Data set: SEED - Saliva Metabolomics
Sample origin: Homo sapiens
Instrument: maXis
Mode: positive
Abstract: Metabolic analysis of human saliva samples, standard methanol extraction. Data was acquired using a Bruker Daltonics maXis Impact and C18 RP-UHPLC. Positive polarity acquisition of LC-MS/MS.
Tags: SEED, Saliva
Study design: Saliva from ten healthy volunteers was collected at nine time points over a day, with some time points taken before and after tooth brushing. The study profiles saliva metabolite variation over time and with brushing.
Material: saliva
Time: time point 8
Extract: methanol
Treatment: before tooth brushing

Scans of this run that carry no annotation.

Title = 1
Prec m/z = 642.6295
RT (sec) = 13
> 460.6738; 5
> 446.6934; 7
> 444.6957; 7
> 428.7261; 4
> 388.7378; 6
> 386.7399; 19
> 372.7646; 7
> 370.7645; 16
> 370.7320; 5
> 368.7310; 13
> 354.7893; 5
> 352.7557; 11
> 330.7737; 4
> 314.8021; 6
> 286.7853; 6
> 214.8488; 20
> 212.8515; 100
> 196.8789; 7
> 174.8959; 7
> 139.9139; 6
> 114.8936; 6
> 112.8955; 22

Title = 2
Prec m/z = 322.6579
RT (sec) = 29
> 235.1084; 4
> 231.1242; 12
> 228.9767; 5
> 225.0914; 8
> 202.1089; 5
> 197.1050; 4
> 195.0758; 4
> 194.0930; 4
> 179.0939; 4
> 176.1189; 11
> 156.0764; 4
> 152.0816; 6
> 136.9311; 4
> 136.0759; 11
> 129.1027; 5
> 111.0734; 6
> 110.0716; 100
> 93.0449; 6
> 91.0552; 4
> 84.0816; 9
> 83.0609; 6
> 70.0662; 4

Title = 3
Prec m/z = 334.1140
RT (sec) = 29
> 235.1062; 17
> 228.9772; 6
> 217.1070; 7
> 196.0607; 10
> 179.0325; 9
> 156.0742; 6
> 155.0875; 7
> 152.0818; 7
> 151.0406; 18
> 150.0603; 11
> 149.0597; 18
> 138.0512; 6
> 136.9321; 7
> 136.0762; 31
> 136.0408; 12
> 130.0870; 8
> 129.1026; 13
> 111.0764; 6
> 110.0718; 100
> 105.0342; 9
> 93.0448; 10
> 84.0802; 7

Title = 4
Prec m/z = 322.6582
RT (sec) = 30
> 239.1140; 6
> 235.1121; 4
> 231.1262; 7
> 228.9809; 4
> 225.0924; 8
> 202.1079; 6
> 197.1035; 4
> 194.0930; 6
> 176.1173; 10
> 165.0561; 4
> 152.0805; 4
> 136.9317; 5
> 136.0754; 12
> 129.1027; 4
> 112.0870; 4
> 111.0759; 8
> 110.0713; 100
> 107.0490; 6
> 93.0448; 10
> 91.0555; 4
> 84.0811; 5
> 83.0608; 9

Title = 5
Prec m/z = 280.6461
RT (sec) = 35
> 268.1069; 7
> 258.1421; 3
> 257.1393; 12
> 239.1170; 4
> 224.1161; 3
> 221.1026; 4
> 212.1187; 16
> 186.1275; 3
> 183.0497; 3
> 166.0606; 7
> 156.0777; 8
> 131.0041; 3
> 130.0485; 5
> 120.0808; 15
> 111.0744; 6
> 110.0715; 100
> 95.0558; 3
> 93.0451; 7
> 85.0853; 3
> 84.0810; 47
> 84.0446; 4
> 83.0609; 6

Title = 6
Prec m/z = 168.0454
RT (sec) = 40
> 150.0302; 24
> 149.0471; 3
> 135.0302; 2
> 125.0531; 4
> 124.0507; 100
> 96.0532; 3
> 84.9607; 9
> 69.0470; 3
> 67.0282; 2

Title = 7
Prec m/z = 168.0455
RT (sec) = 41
> 150.0289; 16
> 142.0615; 5
> 125.0524; 6
> 124.0503; 100
> 121.0840; 4
> 120.0805; 17
> 116.0607; 4
> 104.0578; 3
> 103.0541; 8
> 96.0559; 4
> 84.9591; 8
> 69.0443; 4

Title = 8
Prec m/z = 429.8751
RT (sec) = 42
> 332.1569; 6
> 321.1670; 5
> 310.1794; 5
> 277.1411; 5
> 267.1100; 9
> 253.1205; 10
> 244.1282; 7
> 239.1145; 8
> 235.1097; 6
> 231.1257; 22
> 225.0971; 11
> 215.1227; 7
> 213.1228; 8
> 205.0983; 6
> 176.1174; 7
> 176.0827; 8
> 155.0829; 9
> 136.0768; 6
> 127.0857; 6
> 118.0868; 29
> 111.0740; 8
> 110.0715; 100

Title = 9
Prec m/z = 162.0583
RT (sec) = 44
> 120.0807; 100
> 118.9474; 3
> 118.0670; 2
> 105.0442; 5
> 103.9238; 3
> 103.0543; 85
> 100.0744; 4
> 93.0701; 11
> 91.0545; 14
> 81.0007; 3
> 79.0555; 10
> 77.0389; 9

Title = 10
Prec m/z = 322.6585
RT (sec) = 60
> 239.1138; 8
> 232.1342; 5
> 231.1244; 11
> 225.1000; 12
> 197.1031; 4
> 194.0920; 5
> 179.0926; 5
> 176.1189; 13
> 176.0823; 5
> 136.9315; 4
> 136.0762; 12
> 129.1027; 8
> 122.0723; 4
> 119.0482; 5
> 112.0870; 5
> 111.0759; 5
> 110.0717; 100
> 93.0455; 6
> 91.0564; 5
> 84.0809; 6
> 84.0462; 4
> 83.0607; 7

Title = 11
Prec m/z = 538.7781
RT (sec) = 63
> 538.7740; 9
> 462.2413; 15
> 461.7415; 33
> 454.2032; 8
> 413.2145; 11
> 409.1850; 9
> 340.1619; 15
> 323.1714; 7
> 283.1404; 17
> 252.1353; 15
> 245.1318; 7
> 244.1292; 39
> 243.1475; 6
> 226.1188; 30
> 156.0845; 10
> 155.0816; 100
> 147.0763; 19
> 129.1027; 28
> 128.0887; 10
> 127.0864; 92
> 126.0541; 11
> 70.0660; 18

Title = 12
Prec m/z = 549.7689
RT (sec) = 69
> 549.7702; 43
> 548.2528; 7
> 541.2520; 8
> 521.2528; 7
> 494.1950; 6
> 476.1979; 5
> 472.7282; 17
> 462.2052; 13
> 398.2030; 25
> 301.1494; 15
> 266.1109; 5
> 252.1353; 13
> 245.1322; 7
> 244.1307; 30
> 227.1016; 6
> 226.1155; 6
> 156.0846; 7
> 155.0815; 68
> 147.0773; 22
> 128.0910; 6
> 127.0867; 100
> 70.0668; 10

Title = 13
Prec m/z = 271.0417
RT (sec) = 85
> 261.0552; 9
> 235.1179; 5
> 225.0371; 6
> 219.0246; 7
> 192.1033; 8
> 181.0730; 5
> 167.0238; 6
> 149.1172; 9
> 149.0107; 9
> 148.1132; 100
> 146.0963; 9
> 136.9323; 8
> 133.0880; 26
> 132.0800; 5
> 131.0007; 16
> 120.0819; 16
> 96.0810; 10
> 94.0651; 7
> 90.9781; 9
> 84.0812; 23
> 82.0640; 7
> 58.0346; 8

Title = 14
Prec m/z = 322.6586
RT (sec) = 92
> 277.1411; 11
> 267.1055; 7
> 239.1134; 8
> 231.1239; 13
> 228.9780; 12
> 225.1002; 5
> 208.0731; 4
> 194.0931; 9
> 176.1167; 6
> 176.0847; 8
> 167.0915; 5
> 156.0748; 5
> 155.0940; 4
> 136.9310; 6
> 136.0741; 11
> 129.1014; 5
> 123.0444; 4
> 122.0733; 4
> 112.0852; 5
> 111.0717; 10
> 110.0716; 100
> 102.0563; 4

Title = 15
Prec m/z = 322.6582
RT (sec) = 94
> 277.1396; 6
> 267.1126; 5
> 249.1351; 4
> 246.9885; 6
> 239.1159; 5
> 231.1243; 15
> 228.9805; 9
> 226.1049; 4
> 197.1041; 5
> 194.0905; 11
> 179.0922; 4
> 176.1192; 11
> 176.0827; 10
> 166.0617; 6
> 152.0844; 5
> 136.9330; 9
> 136.0765; 17
> 111.0700; 7
> 110.0715; 100
> 93.0448; 6
> 91.0543; 6
> 84.0812; 8

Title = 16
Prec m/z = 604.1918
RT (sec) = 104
> 525.2390; 16
> 524.2349; 39
> 472.1356; 9
> 411.1525; 39
> 393.1824; 9
> 393.1454; 9
> 392.1815; 30
> 357.1134; 12
> 329.1180; 16
> 279.0995; 28
> 277.1552; 24
> 250.1635; 14
> 249.1604; 65
> 249.0932; 10
> 248.0875; 100
> 231.0626; 36
> 230.0773; 13
> 213.0501; 17
> 185.0569; 7
> 136.0760; 47
> 133.0602; 27
> 86.0980; 24

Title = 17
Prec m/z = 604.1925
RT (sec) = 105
> 525.2380; 11
> 524.2349; 52
> 411.1495; 42
> 393.1445; 11
> 392.1817; 34
> 357.1118; 13
> 329.1172; 14
> 279.0986; 24
> 277.1545; 45
> 251.1045; 10
> 250.1629; 11
> 249.1603; 90
> 249.0937; 14
> 248.0885; 100
> 231.0622; 49
> 230.0769; 27
> 216.0350; 14
> 213.0527; 20
> 188.0668; 10
> 136.0757; 69
> 133.0609; 36
> 86.0966; 58

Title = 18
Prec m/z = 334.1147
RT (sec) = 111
> 251.0494; 6
> 237.0334; 5
> 219.0504; 16
> 192.0600; 8
> 192.0111; 6
> 191.0562; 100
> 159.0909; 24
> 158.0930; 5
> 157.0976; 5
> 149.0606; 28
> 148.0506; 14
> 136.0757; 5
> 130.0500; 6
> 122.9988; 5
> 121.9981; 47
> 110.0715; 36
> 107.0483; 13
> 84.0853; 11
> 70.0655; 8

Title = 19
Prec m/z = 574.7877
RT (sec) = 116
> 528.7282; 12
> 526.2231; 10
> 498.7569; 7
> 498.2488; 18
> 497.7559; 24
> 394.1744; 8
> 372.2265; 10
> 355.1608; 13
> 300.1148; 21
> 299.1228; 8
> 298.1186; 62
> 252.1334; 11
> 245.1349; 9
> 244.1292; 38
> 226.1189; 34
> 198.1252; 9
> 155.0826; 73
> 147.0760; 14
> 129.1032; 13
> 128.0888; 8
> 127.0866; 100
> 70.0651; 8

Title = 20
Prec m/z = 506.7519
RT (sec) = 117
> 506.7495; 100
> 498.7441; 8
> 498.2452; 8
> 484.7418; 6
> 484.2336; 7
> 443.2197; 12
> 442.7226; 22
> 433.7224; 6
> 394.6940; 5
> 394.1960; 6
> 385.1943; 9
> 372.6735; 5
> 371.6876; 5
> 252.1353; 4
> 244.1260; 18
> 226.1212; 5
> 213.1231; 7
> 155.0816; 31
> 147.0774; 6
> 128.0845; 5
> 127.0874; 43
> 70.0663; 10

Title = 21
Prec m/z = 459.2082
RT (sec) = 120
> 433.1803; 4
> 410.1646; 4
> 405.1879; 12
> 395.1709; 5
> 382.1699; 7
> 353.1427; 5
> 331.1612; 6
> 323.1729; 5
> 269.1609; 6
> 252.1336; 8
> 245.1307; 5
> 244.1302; 40
> 227.1039; 8
> 226.1193; 8
> 198.1247; 4
> 186.0855; 4
> 157.0944; 5
> 155.0815; 50
> 147.0762; 19
> 130.0504; 7
> 127.0868; 100
> 70.0654; 26

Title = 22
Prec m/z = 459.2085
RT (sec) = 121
> 410.1643; 6
> 405.1851; 10
> 353.1447; 7
> 331.1625; 10
> 310.1788; 8
> 283.1406; 6
> 266.1122; 4
> 252.1332; 7
> 245.1329; 6
> 244.1296; 39
> 227.1039; 7
> 226.1185; 9
> 213.1237; 11
> 185.0924; 6
> 157.0979; 8
> 155.0816; 64
> 147.0767; 21
> 130.0503; 4
> 128.0898; 10
> 127.0867; 100
> 115.0868; 5
> 70.0659; 35

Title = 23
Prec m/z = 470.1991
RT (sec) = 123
> 470.1986; 100
> 467.6914; 42
> 467.1897; 66
> 459.1822; 30
> 458.6785; 57
> 445.6806; 29
> 445.1812; 24
> 444.6812; 54
> 440.2429; 19
> 439.2414; 57
> 421.1589; 23
> 411.2465; 30
> 406.1718; 21
> 403.6622; 26
> 403.1620; 39
> 394.6534; 19
> 394.1581; 18
> 332.1317; 30
> 288.1163; 60
> 127.0870; 55
> 110.0731; 21
> 70.0661; 30

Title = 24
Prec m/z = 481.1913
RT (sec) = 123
> 481.1916; 100
> 478.6824; 13
> 478.1820; 12
> 473.1771; 16
> 467.1910; 10
> 466.6877; 36
> 466.1863; 66
> 464.1726; 13
> 463.6752; 11
> 463.1738; 36
> 431.2035; 15
> 421.1533; 11
> 389.1832; 30
> 370.1474; 11
> 313.1299; 10
> 288.0917; 42
> 244.1303; 13
> 155.0836; 18
> 129.1019; 16
> 127.0873; 18
> 110.0727; 30
> 70.0657; 10

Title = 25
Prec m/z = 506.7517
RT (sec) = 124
> 506.7487; 100
> 498.2393; 12
> 484.7427; 6
> 484.2378; 6
> 474.1669; 4
> 471.1547; 4
> 463.1864; 4
> 443.7333; 6
> 443.2218; 20
> 442.7225; 28
> 433.7150; 4
> 421.2020; 6
> 400.1243; 8
> 385.1935; 8
> 380.2279; 7
> 339.1415; 4
> 244.1315; 16
> 155.0811; 31
> 147.0770; 4
> 136.0764; 11
> 127.0867; 49
> 70.0664; 12

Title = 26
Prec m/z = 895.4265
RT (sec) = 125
> 895.4265; 100
> 878.4084; 3
> 742.3541; 3
> 741.3511; 6
> 653.3090; 8
> 652.3055; 17
> 635.2819; 6
> 634.2961; 4
> 566.2775; 3
> 565.2732; 9
> 548.2504; 4
> 508.2507; 3
> 498.2301; 3
> 454.2430; 3
> 437.2117; 4
> 380.1925; 5
> 331.1624; 5
> 323.1702; 3
> 269.1605; 3
> 244.1298; 9
> 155.0824; 8
> 127.0876; 3

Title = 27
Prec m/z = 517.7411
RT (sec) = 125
> 517.7407; 100
> 515.2349; 15
> 514.7336; 19
> 510.2301; 9
> 509.7374; 10
> 509.2280; 47
> 496.7285; 15
> 481.6945; 15
> 481.1893; 18
> 477.6757; 13
> 470.7005; 11
> 470.1983; 17
> 467.6943; 11
> 467.1887; 18
> 466.1840; 19
> 458.6726; 12
> 453.7094; 9
> 276.1415; 10
> 266.1113; 21
> 254.1617; 11
> 155.0827; 14
> 127.0865; 32

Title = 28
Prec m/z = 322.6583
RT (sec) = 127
> 277.1437; 5
> 275.1242; 5
> 239.1125; 8
> 232.1392; 4
> 231.1215; 18
> 228.9804; 4
> 225.0983; 7
> 208.0696; 4
> 202.1088; 6
> 197.1028; 10
> 194.0918; 8
> 179.0932; 5
> 176.1182; 7
> 176.0835; 6
> 138.0638; 4
> 137.0804; 5
> 136.9333; 6
> 136.0779; 8
> 110.0710; 100
> 93.0450; 14
> 83.0610; 5
> 70.0643; 5

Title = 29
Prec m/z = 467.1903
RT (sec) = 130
> 467.1880; 15
> 459.1783; 8
> 458.6758; 17
> 444.6806; 9
> 429.6736; 6
> 403.6638; 8
> 403.1626; 12
> 379.1494; 7
> 349.1859; 8
> 332.1344; 8
> 311.1779; 11
> 310.1753; 38
> 288.1158; 24
> 252.1345; 20
> 214.1258; 10
> 213.1228; 54
> 195.1123; 11
> 156.0853; 12
> 155.0815; 100
> 127.0867; 72
> 126.0552; 8
> 70.0658; 10

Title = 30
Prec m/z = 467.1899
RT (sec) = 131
> 467.1901; 22
> 459.1759; 11
> 458.6766; 26
> 445.1799; 14
> 444.6789; 27
> 429.6719; 9
> 403.6615; 12
> 403.1598; 24
> 332.1326; 8
> 311.1774; 15
> 310.1756; 47
> 288.1155; 36
> 252.1350; 21
> 214.1259; 8
> 213.1233; 62
> 195.1131; 11
> 156.0833; 12
> 155.0812; 100
> 128.0889; 9
> 127.0867; 74
> 126.0539; 9
> 70.0653; 12

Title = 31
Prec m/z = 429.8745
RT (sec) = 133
> 378.1751; 6
> 375.2096; 5
> 332.1607; 12
> 321.1669; 6
> 267.1097; 9
> 252.1463; 8
> 247.1256; 6
> 244.1252; 9
> 239.1133; 18
> 232.1311; 9
> 231.1262; 23
> 225.0990; 13
> 176.1182; 8
> 176.0821; 7
> 167.0916; 8
> 157.0986; 9
> 156.0789; 7
> 129.1025; 7
> 127.0842; 5
> 111.0735; 9
> 110.0710; 100
> 70.0652; 6

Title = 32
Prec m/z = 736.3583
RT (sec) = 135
> 736.3579; 100
> 728.8487; 5
> 728.3487; 9
> 727.8470; 14
> 664.3262; 5
> 663.8242; 11
> 663.3253; 13
> 608.3095; 6
> 607.8083; 9
> 599.7978; 7
> 599.2958; 9
> 585.8003; 5
> 585.2975; 9
> 496.2617; 6
> 412.1929; 6
> 275.1342; 5
> 258.1093; 9
> 257.1244; 11
> 241.0820; 4
> 214.1296; 11
> 197.1029; 13
> 110.0715; 15

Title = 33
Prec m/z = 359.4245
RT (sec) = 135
> 239.1136; 11
> 231.1244; 12
> 225.0971; 9
> 202.1064; 7
> 197.1031; 6
> 181.0707; 4
> 179.0929; 7
> 176.1193; 4
> 176.0823; 5
> 166.0597; 5
> 152.0836; 5
> 136.0756; 8
> 129.1016; 8
> 121.0830; 4
> 120.0810; 27
> 112.0868; 6
> 111.0740; 4
> 110.0716; 100
> 103.0544; 7
> 93.0445; 4
> 84.0803; 6
> 84.0457; 4

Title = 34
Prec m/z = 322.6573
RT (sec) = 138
> 239.1121; 5
> 232.1387; 3
> 231.1239; 9
> 225.0990; 7
> 221.1013; 3
> 197.1021; 5
> 194.0938; 6
> 179.0931; 4
> 176.1169; 11
> 176.0807; 4
> 165.0526; 4
> 152.0816; 5
> 136.0748; 13
> 129.1024; 5
> 112.0866; 6
> 111.0739; 6
> 110.0715; 100
> 93.0444; 10
> 91.0548; 4
> 84.0800; 4
> 83.0613; 6
> 70.0655; 4

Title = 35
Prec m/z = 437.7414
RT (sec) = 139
> 381.2310; 13
> 380.2281; 57
> 372.2224; 6
> 312.1784; 9
> 284.1786; 9
> 283.1756; 63
> 252.1337; 12
> 245.1313; 9
> 244.1284; 81
> 227.1024; 5
> 195.1122; 15
> 186.1231; 38
> 167.1172; 10
> 156.0845; 8
> 155.0810; 90
> 147.0757; 21
> 129.1019; 47
> 128.0896; 9
> 127.0863; 100
> 126.0546; 21
> 98.0603; 14
> 70.0654; 31

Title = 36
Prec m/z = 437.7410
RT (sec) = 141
> 381.2314; 11
> 380.2278; 48
> 372.2220; 5
> 312.1777; 5
> 284.1783; 9
> 283.1755; 53
> 252.1335; 11
> 245.1315; 9
> 244.1284; 67
> 227.1018; 6
> 195.1122; 13
> 186.1231; 35
> 167.1174; 9
> 156.0836; 6
> 155.0809; 77
> 147.0761; 20
> 129.1018; 46
> 128.0894; 9
> 127.0862; 100
> 126.0546; 21
> 98.0601; 13
> 70.0653; 33

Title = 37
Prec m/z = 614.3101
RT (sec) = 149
> 614.3130; 40
> 528.2877; 17
> 527.2831; 51
> 506.7663; 15
> 486.2449; 20
> 478.2547; 16
> 430.2293; 17
> 332.1726; 14
> 283.1773; 50
> 273.1203; 30
> 245.1135; 100
> 235.1199; 16
> 216.0985; 60
> 199.0724; 21
> 186.1246; 19
> 181.0611; 19
> 155.0818; 35
> 129.1030; 23
> 127.0870; 23
> 110.0716; 18
> 105.0660; 38
> 70.0657; 14

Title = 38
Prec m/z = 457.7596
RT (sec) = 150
> 409.7323; 10
> 409.2325; 16
> 381.2324; 19
> 380.2301; 76
> 361.2071; 14
> 360.7061; 27
> 312.6809; 16
> 312.1802; 36
> 284.1802; 13
> 283.1775; 69
> 252.1353; 9
> 245.1320; 13
> 244.1301; 100
> 195.1137; 41
> 186.1241; 37
> 167.1186; 30
> 155.0820; 10
> 147.0768; 29
> 129.1029; 49
> 126.0555; 69
> 98.0606; 55
> 70.0656; 39

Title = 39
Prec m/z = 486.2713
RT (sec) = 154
> 477.2845; 17
> 409.2347; 8
> 381.2348; 15
> 380.2316; 61
> 360.7075; 10
> 349.1894; 7
> 312.1810; 10
> 284.1818; 8
> 283.1783; 47
> 252.1360; 19
> 244.1309; 49
> 195.1141; 21
> 186.1250; 19
> 167.1192; 11
> 156.0857; 10
> 155.0826; 100
> 147.0776; 9
> 129.1031; 24
> 127.0875; 88
> 126.0558; 26
> 98.0609; 13
> 70.0661; 19

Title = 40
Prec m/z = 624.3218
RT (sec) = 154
> 622.0319; 100
> 595.3105; 4
> 565.3130; 4
> 540.0104; 9
> 380.2296; 11
> 372.2263; 4
> 283.1783; 13
> 283.1425; 9
> 252.1354; 5
> 244.1304; 27
> 226.1201; 13
> 195.1146; 5
> 186.1250; 8
> 185.0931; 15
> 158.1013; 4
> 157.0982; 37
> 155.0824; 23
> 147.0771; 7
> 129.1031; 22
> 127.0870; 18
> 126.0558; 4
> 70.0661; 10

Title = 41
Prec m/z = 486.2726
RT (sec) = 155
> 477.2863; 14
> 381.2351; 14
> 380.2318; 56
> 360.7088; 7
> 312.1810; 8
> 284.1810; 8
> 283.1789; 50
> 252.1364; 17
> 245.1336; 7
> 244.1311; 54
> 195.1144; 22
> 186.1254; 23
> 167.1191; 12
> 156.0856; 9
> 155.0828; 99
> 147.0774; 12
> 129.1034; 31
> 128.0905; 7
> 127.0877; 100
> 126.0559; 29
> 98.0611; 17
> 70.0661; 29

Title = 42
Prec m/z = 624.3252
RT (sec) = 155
> 622.0328; 100
> 558.0193; 3
> 540.0100; 11
> 477.9917; 4
> 398.2073; 3
> 380.2316; 8
> 283.1785; 6
> 283.1431; 4
> 252.1355; 4
> 244.1309; 11
> 226.1203; 6
> 195.1136; 3
> 186.1254; 5
> 185.0939; 7
> 157.0982; 17
> 155.0827; 21
> 147.0772; 3
> 129.1034; 13
> 127.0873; 18
> 126.0562; 4
> 98.0618; 3
> 70.0664; 8

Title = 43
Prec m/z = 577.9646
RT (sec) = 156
> 477.2829; 6
> 420.2281; 6
> 380.2307; 20
> 323.1747; 6
> 283.1783; 19
> 283.1416; 11
> 252.1365; 16
> 244.1315; 13
> 234.1468; 10
> 226.1207; 19
> 195.1146; 13
> 186.1250; 11
> 167.1196; 10
> 156.0856; 7
> 155.0828; 88
> 129.1032; 37
> 128.0900; 7
> 127.0877; 100
> 126.0562; 21
> 110.0726; 8
> 98.0611; 10
> 70.0662; 26

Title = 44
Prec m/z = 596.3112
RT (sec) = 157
> 574.3408; 20
> 527.2885; 23
> 477.2882; 29
> 410.2303; 21
> 409.7293; 41
> 380.2345; 79
> 374.1716; 25
> 361.2023; 24
> 283.1808; 60
> 273.1233; 45
> 245.1169; 57
> 244.1325; 24
> 216.1009; 100
> 195.1155; 28
> 186.1265; 20
> 157.0995; 26
> 155.0836; 27
> 129.1039; 35
> 127.0884; 22
> 126.0568; 37
> 105.0672; 31
> 70.0667; 23

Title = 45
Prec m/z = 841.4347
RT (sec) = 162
> 841.4337; 100
> 817.4592; 9
> 804.8944; 8
> 804.3960; 9
> 756.3698; 17
> 755.8681; 19
> 727.3577; 8
> 720.4045; 12
> 663.3311; 9
> 623.3528; 13
> 607.8132; 7
> 574.3348; 8
> 536.5983; 8
> 504.2484; 9
> 477.2837; 15
> 380.2310; 27
> 283.1777; 12
> 245.1332; 10
> 244.1302; 78
> 214.1308; 8
> 147.0771; 12
> 129.1027; 7

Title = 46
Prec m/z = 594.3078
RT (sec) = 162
> 574.3359; 21
> 527.2828; 25
> 477.2840; 43
> 458.7537; 21
> 458.2513; 34
> 409.7246; 29
> 381.2322; 20
> 380.2305; 92
> 283.1776; 63
> 273.1204; 40
> 252.1351; 30
> 245.1139; 90
> 216.0987; 56
> 195.1134; 35
> 186.1242; 25
> 167.1186; 20
> 155.0821; 100
> 129.1024; 39
> 127.0872; 68
> 126.0553; 40
> 105.0665; 28
> 70.0658; 33

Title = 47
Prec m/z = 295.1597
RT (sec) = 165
> 137.0764; 9
> 136.0730; 100
> 129.1018; 3
> 120.0730; 2
> 119.0480; 20
> 110.0692; 7
> 91.0523; 15
> 86.0948; 2
> 84.0826; 3

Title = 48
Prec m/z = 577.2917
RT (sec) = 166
> 551.2766; 6
> 500.7582; 16
> 500.2571; 27
> 483.2515; 6
> 452.2320; 9
> 451.7302; 16
> 403.7082; 12
> 403.2076; 26
> 354.6837; 11
> 349.1768; 13
> 252.1270; 24
> 226.1124; 10
> 213.1171; 11
> 195.1078; 14
> 167.1131; 7
> 156.0798; 9
> 155.0770; 100
> 128.0857; 5
> 127.0830; 69
> 126.0514; 17
> 98.0571; 6
> 70.0635; 17

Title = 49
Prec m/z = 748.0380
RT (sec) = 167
> 748.0366; 8
> 697.0162; 12
> 696.6814; 23
> 696.3467; 17
> 349.1776; 11
> 342.1748; 8
> 341.1717; 35
> 283.1327; 7
> 252.1274; 25
> 244.1226; 29
> 226.1125; 14
> 195.1071; 15
> 186.0819; 8
> 167.1132; 10
> 156.0801; 8
> 155.0770; 100
> 129.0980; 7
> 127.0830; 75
> 126.0515; 22
> 110.0679; 8
> 98.0575; 10
> 70.0634; 19

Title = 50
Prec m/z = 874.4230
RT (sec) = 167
> 874.4224; 71
> 804.8697; 10
> 756.8459; 12
> 756.3441; 25
> 755.8424; 30
> 727.3339; 11
> 663.3096; 10
> 608.7991; 11
> 608.2964; 17
> 536.9155; 9
> 536.5814; 9
> 504.2310; 15
> 477.2666; 11
> 380.2186; 19
> 331.1514; 21
> 245.1253; 12
> 244.1223; 100
> 226.1123; 13
> 155.0772; 13
> 147.0723; 13
> 126.0518; 12
> 70.0634; 9

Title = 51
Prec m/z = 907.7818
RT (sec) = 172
> 907.7823; 77
> 817.4380; 15
> 762.8641; 15
> 720.3880; 18
> 623.3359; 19
> 599.3125; 13
> 598.8103; 19
> 574.3218; 13
> 477.2708; 15
> 457.7489; 15
> 380.2205; 41
> 283.1702; 20
> 283.1348; 20
> 244.1238; 100
> 226.1138; 23
> 195.1087; 14
> 185.0878; 23
> 157.0939; 30
> 155.0780; 19
> 147.0735; 13
> 126.0523; 15
> 70.0641; 13

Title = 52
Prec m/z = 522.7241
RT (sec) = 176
> 504.2388; 7
> 503.7358; 7
> 494.2374; 11
> 493.2367; 41
> 476.2077; 16
> 358.1723; 22
> 341.1483; 7
> 330.1794; 11
> 279.0872; 9
> 249.1521; 9
> 248.0808; 14
> 231.0537; 21
> 230.0671; 8
> 227.1045; 8
> 213.0450; 12
> 199.1139; 15
> 185.0514; 8
> 137.0750; 10
> 136.0717; 100
> 133.0571; 31
> 110.0688; 8
> 86.0949; 11

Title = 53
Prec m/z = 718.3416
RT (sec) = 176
> 502.2741; 37
> 500.2199; 30
> 482.2102; 51
> 383.1447; 29
> 380.2128; 25
> 365.1326; 28
> 354.1675; 28
> 284.1511; 46
> 283.1690; 24
> 283.1309; 52
> 266.1420; 50
> 226.1119; 100
> 198.1182; 27
> 195.1066; 25
> 185.0872; 38
> 167.0767; 31
> 157.0927; 34
> 155.0766; 43
> 127.0827; 35
> 126.0510; 24
> 115.0830; 35
> 70.0632; 51

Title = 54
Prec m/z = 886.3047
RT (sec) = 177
> 817.4169; 15
> 451.2515; 25
> 380.2157; 20
> 354.1667; 38
> 341.1721; 13
> 337.1407; 23
> 297.1456; 27
> 283.1322; 23
> 244.1223; 29
> 227.1138; 13
> 226.1119; 100
> 198.1180; 22
> 195.1075; 15
> 186.1176; 15
> 185.0865; 26
> 157.0922; 43
> 155.0767; 25
> 129.0983; 16
> 127.0831; 17
> 126.0515; 13
> 115.0834; 18
> 70.0637; 18

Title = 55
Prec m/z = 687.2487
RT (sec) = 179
> 687.2482; 9
> 555.2040; 7
> 440.1853; 6
> 412.1246; 6
> 411.1211; 26
> 394.0985; 5
> 393.1120; 6
> 392.1521; 5
> 279.0778; 27
> 278.1378; 9
> 277.1347; 51
> 251.0846; 15
> 250.1452; 13
> 249.1416; 82
> 248.0700; 26
> 233.0749; 5
> 231.0450; 8
> 226.1023; 7
> 137.0693; 9
> 136.0659; 100
> 133.0512; 17
> 86.0906; 6

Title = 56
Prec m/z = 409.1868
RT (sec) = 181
> 295.1502; 4
> 287.1236; 5
> 251.1074; 5
> 250.1053; 33
> 233.0808; 19
> 221.0805; 3
> 216.0551; 9
> 205.0861; 9
> 191.0717; 13
> 188.0607; 16
> 174.0461; 4
> 160.0673; 4
> 147.0559; 4
> 146.0526; 33
> 137.0718; 9
> 136.0685; 100
> 132.0953; 4
> 121.0582; 6
> 119.0434; 5
> 107.0440; 6
> 86.0923; 4
> 85.0353; 7

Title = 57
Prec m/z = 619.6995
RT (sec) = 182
> 539.9777; 35
> 380.1734; 16
> 354.1592; 28
> 341.1655; 22
> 337.1334; 18
> 323.1559; 19
> 283.1256; 34
> 244.1173; 21
> 243.1314; 21
> 226.1066; 100
> 198.1137; 30
> 195.1028; 18
> 185.0836; 20
> 169.0883; 26
> 157.0891; 53
> 155.0736; 23
> 141.0945; 20
> 127.0799; 22
> 115.0811; 30
> 101.0659; 16
> 84.0400; 23
> 70.0621; 49

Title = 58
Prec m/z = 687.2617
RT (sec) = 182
> 380.1758; 23
> 354.1584; 29
> 337.1322; 20
> 283.1257; 32
> 252.1218; 18
> 249.1479; 23
> 244.1166; 18
> 243.1312; 19
> 226.1073; 100
> 213.1124; 20
> 198.1138; 26
> 185.0827; 21
> 157.0884; 39
> 155.0725; 44
> 141.0947; 19
> 136.0690; 22
> 129.0957; 26
> 127.0795; 39
> 126.0483; 19
> 115.0806; 31
> 101.0665; 20
> 70.0621; 62

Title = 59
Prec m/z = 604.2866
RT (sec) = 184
> 522.2625; 6
> 521.2589; 24
> 504.2332; 5
> 493.2638; 7
> 411.1620; 6
> 328.6687; 7
> 320.1760; 7
> 304.1551; 6
> 303.1521; 24
> 279.1042; 15
> 251.1092; 11
> 248.0937; 30
> 231.0666; 28
> 230.0831; 11
> 213.0555; 11
> 202.0874; 7
> 185.0609; 6
> 137.0821; 10
> 136.0790; 100
> 133.0638; 41
> 119.0520; 7
> 86.0988; 11

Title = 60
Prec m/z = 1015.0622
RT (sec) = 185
> 1015.0613; 100
> 973.5332; 5
> 973.2057; 7
> 938.5239; 9
> 938.0183; 13
> 937.5189; 12
> 792.4604; 10
> 791.4595; 22
> 549.3368; 7
> 548.3311; 20
> 451.2781; 13
> 380.2389; 5
> 354.1849; 10
> 349.1965; 7
> 297.1628; 6
> 252.1405; 12
> 244.1350; 23
> 226.1239; 19
> 195.1169; 5
> 155.0856; 41
> 127.0901; 17
> 70.0672; 5
